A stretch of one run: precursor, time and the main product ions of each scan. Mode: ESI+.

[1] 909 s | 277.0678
**big peaks** 198.9307,234.9514,277.0678
**mid-size peaks** 171.0430,210.9986,216.9422,226.1098,235.0399,248.9453,252.9555,254.0443,255.0785,257.9704,262.1139

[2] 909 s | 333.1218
**big peaks** 46.0726,166.0850,197.0739,205.0976,222.1199,259.1196,288.1325,291.1463,299.7979,312.0249,317.0865,318.0960,331.1802,333.1211

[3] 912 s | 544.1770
**big peaks** 151.0367,271.0592,379.0804,410.9066,428.8608,451.1772,507.4996,542.2079
**mid-size peaks** 154.9986,182.0944,188.0660,250.9713,283.1845,479.4038

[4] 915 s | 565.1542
**big peaks** 151.0352,205.1405,214.9929,224.1613,307.0563,339.9170,383.6871,405.0334,420.7295,435.1188,464.4374,485.3448,562.5743,563.1852

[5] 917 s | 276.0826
**big peaks** 216.9385,234.9521,252.9638,274.1078
**mid-size peaks** 174.0256,177.0534,180.9466,198.9292,212.9149,219.0165,228.0993,257.9721,258.0765,271.0540

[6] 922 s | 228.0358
**big peaks** 110.9776,145.0292,164.0232,165.0186,166.9220,174.0254,174.9851,181.0508,181.0992,184.9698,200.9432,202.0104,212.9185,228.0341

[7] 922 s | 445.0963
**big peaks** 285.0778
**mid-size peaks** 159.0009,167.0685,245.1230,255.0623,282.0376,283.0545,284.0721,286.0764,309.2593,319.0842,337.1174,427.9690,443.2175

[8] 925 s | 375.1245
**big peaks** 256.0663,375.1288
**mid-size peaks** 141.0141,146.1018,176.8400,183.0349,255.0640,277.1669,285.0987,330.0916,354.8835,355.8800,373.0939,373.1946

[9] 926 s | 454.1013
**big peaks** 255.0659,274.0374,283.0438
**mid-size peaks** 289.0483,311.0204,355.0610
**small peaks** 177.0570,256.0641,318.0191,329.0284,356.0541,364.0686,439.1868,452.1618

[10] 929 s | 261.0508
**big peaks** 142.0655,170.0611,188.0708,259.1467
**mid-size peaks** 98.0595,145.0327,181.9279,190.9490,199.1204,219.0205,232.9371,234.9495,243.0380,243.0597

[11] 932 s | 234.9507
**big peaks** 234.9524
**mid-size peaks** 132.9538,134.0177,179.0663,198.0415,198.9345,200.9434,204.9128,205.0539,214.0633,216.9398,217.0364,219.0629,223.0906

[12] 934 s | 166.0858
**big peaks** 106.9654,121.1030,124.9702,127.0130,127.9472,132.9102,134.9463,142.9838,143.0028,146.9976,155.0407,163.0314,163.9622,166.0843

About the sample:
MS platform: maXis
Study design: Mass spectrometry of mouse samples from a maternal immune stimulation model of autism. Samples cover feces, intestine, cecum, brain and serum, plus plant feed and control runs.
Run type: medium control
Material: plant feed
Dose: 10 mg per 100 uL
Study: Autism MIA mouse model 20140808
MassIVE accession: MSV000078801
